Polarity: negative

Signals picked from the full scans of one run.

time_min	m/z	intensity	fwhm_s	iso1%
1.69	1137.031	3.7e1	4	-
1.69	247.843	2.6e1	10	-
1.69	820.166	2.4e1	6	-
1.69	400.011	2.4e1	4	-
1.69	485.925	2.3e1	5	-
1.69	481.913	1.5e1	5	-
1.69	164.974	1.3e1	7	-
1.69	179.890	1.0e1	4	-
1.70	527.963	6.9e1	6	-
1.70	359.394	6.3e1	6	-
1.70	179.998	5.5e1	5	-
1.70	278.075	4.8e1	7	-
1.70	773.965	4.6e1	4	-
1.70	869.944	4.5e1	4	84
1.70	850.945	4.4e1	8	-
1.70	1527.020	3.5e1	3	-
1.70	1127.023	2.2e1	9	-
1.70	261.017	2.2e1	9	-
1.70	820.981	1.8e1	3	-
1.70	163.058	1.3e1	5	-
1.70	540.062	9.1e0	3	-
1.71	767.986	7.4e1	5	-
1.71	867.950	6.8e1	12	-
1.71	607.919	6.4e1	9	-
1.71	1136.041	5.9e1	5	-
1.71	1076.094	3.5e1	4	-
1.71	734.097	1.1e1	4	-
1.71	1211.011	8.5e0	4	-
1.72	195.979	5.3e1	9	-
1.72	606.883	4.1e1	3	-
1.72	762.120	3.9e1	9	-
1.72	661.073	3.4e1	13	-
1.72	360.426	3.4e1	3	-
1.72	1166.978	2.7e1	6	-
1.72	1227.974	2.1e1	5	-
1.72	1492.094	1.4e1	6	-
1.72	128.936	1.1e1	4	-
1.73	774.978	4.1e1	13	-
1.73	520.091	3.2e1	3	-
1.73	276.995	2.4e1	4	-
